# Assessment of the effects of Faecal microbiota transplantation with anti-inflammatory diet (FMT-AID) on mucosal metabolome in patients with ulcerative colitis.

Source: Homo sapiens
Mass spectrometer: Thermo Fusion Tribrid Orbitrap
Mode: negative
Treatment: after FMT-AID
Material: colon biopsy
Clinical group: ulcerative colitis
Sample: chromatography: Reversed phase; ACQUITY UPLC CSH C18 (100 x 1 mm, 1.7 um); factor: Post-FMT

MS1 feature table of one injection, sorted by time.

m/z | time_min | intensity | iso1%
256.0763 | 7.06 | 1.2e4 | -
299.9193 | 7.06 | 1.0e4 | -
197.9632 | 7.06 | 7.8e3 | -
203.0866 | 7.06 | 6.7e3 | -
153.0556 | 7.06 | 5.6e3 | -
547.2890 | 7.09 | 5.2e4 | 25
241.0654 | 7.09 | 4.9e4 | -
358.1985 | 7.09 | 2.9e4 | -
363.1201 | 7.09 | 1.7e4 | -
219.9516 | 7.09 | 1.6e4 | -
190.0509 | 7.09 | 1.2e4 | -
271.9295 | 7.09 | 9.5e3 | -
660.2547 | 7.09 | 6.3e3 | -
352.8538 | 7.09 | 5.5e3 | -
231.8713 | 7.09 | 5.1e3 | -
227.8945 | 7.09 | 5.0e3 | -
241.1195 | 7.12 | 8.2e4 | -
615.3476 | 7.12 | 6.5e4 | 25
330.2037 | 7.12 | 3.6e4 | -
173.5387 | 7.12 | 3.2e4 | -
544.2781 | 7.12 | 1.9e4 | -
233.0068 | 7.12 | 1.8e4 | -
318.0257 | 7.12 | 9.7e3 | -
209.0456 | 7.12 | 7.6e3 | -
159.9792 | 7.12 | 7.1e3 | -
137.0355 | 7.12 | 6.8e3 | -
232.9319 | 7.12 | 6.4e3 | -
314.0236 | 7.12 | 6.4e3 | -
140.0117 | 7.12 | 5.5e3 | -
175.9594 | 7.15 | 4.2e4 | -
438.5667 | 7.15 | 2.4e4 | -
731.8330 | 7.15 | 1.8e4 | 80
369.1193 | 7.15 | 1.7e4 | -
576.8641 | 7.15 | 1.0e4 | -
305.0182 | 7.15 | 7.9e3 | -
201.0769 | 7.15 | 6.2e3 | -
324.8824 | 7.15 | 6.2e3 | -
177.0557 | 7.15 | 6.1e3 | -
240.9030 | 7.15 | 5.6e3 | -
135.9019 | 7.15 | 5.4e3 | -
157.0117 | 7.18 | 5.6e4 | -
514.8936 | 7.18 | 2.0e4 | -
367.1037 | 7.18 | 1.9e4 | -
421.1369 | 7.18 | 1.3e4 | -
221.9866 | 7.18 | 9.4e3 | -
112.9719 | 7.20 | 9.7e3 | -
116.9143 | 7.20 | 7.9e3 | -
174.9302 | 7.20 | 7.2e3 | -
117.9248 | 7.20 | 6.1e3 | -
354.9574 | 7.20 | 5.8e3 | -
146.9829 | 7.20 | 5.5e3 | -
129.9756 | 7.23 | 9.5e4 | -
659.2536 | 7.23 | 1.7e4 | -
193.0143 | 7.23 | 1.6e4 | -
243.1351 | 7.23 | 1.6e4 | -
373.2095 | 7.23 | 1.5e4 | -
368.8898 | 7.23 | 1.1e4 | -
257.1032 | 7.23 | 1.1e4 | -
260.0964 | 7.23 | 9.8e3 | -
254.0130 | 7.23 | 6.8e3 | -
439.0683 | 7.23 | 6.7e3 | -
258.9601 | 7.23 | 6.3e3 | -
201.9061 | 7.23 | 5.5e3 | -
293.1145 | 7.26 | 3.0e4 | -
199.0588 | 7.26 | 3.0e4 | -
174.0020 | 7.26 | 2.8e4 | -
91.0010 | 7.26 | 2.4e4 | -
278.1148 | 7.26 | 1.6e4 | -
216.0490 | 7.26 | 1.5e4 | -
288.9367 | 7.26 | 6.6e3 | -
109.0293 | 7.26 | 6.1e3 | -
495.2100 | 7.29 | 6.3e4 | 19
460.2416 | 7.29 | 6.0e4 | 18
89.0255 | 7.29 | 1.8e4 | -
265.1196 | 7.29 | 1.1e4 | -
314.0235 | 7.29 | 7.6e3 | -
205.1082 | 7.29 | 7.1e3 | -
336.8908 | 7.29 | 6.8e3 | -
132.0123 | 7.29 | 5.0e3 | -
384.9356 | 7.32 | 2.8e4 | -
328.2244 | 7.32 | 1.5e4 | -
701.3005 | 7.32 | 1.2e4 | -
746.3373 | 7.32 | 1.1e4 | -
289.9344 | 7.32 | 8.1e3 | -
236.9266 | 7.32 | 7.0e3 | -
225.1133 | 7.35 | 2.8e4 | -
167.0349 | 7.35 | 1.0e4 | -
173.5396 | 7.35 | 9.0e3 | -
279.0989 | 7.35 | 7.0e3 | -
104.9288 | 7.35 | 6.1e3 | -
153.0031 | 7.35 | 6.0e3 | -
744.3904 | 7.38 | 6.5e4 | 41
330.2037 | 7.38 | 1.6e4 | -
89.0257 | 7.38 | 1.5e4 | -
203.0925 | 7.38 | 1.4e4 | -
528.2679 | 7.38 | 1.4e4 | -
142.9248 | 7.38 | 8.0e3 | -
141.0304 | 7.38 | 6.8e3 | -
185.9111 | 7.38 | 5.4e3 | -
351.9048 | 7.38 | 5.1e3 | -
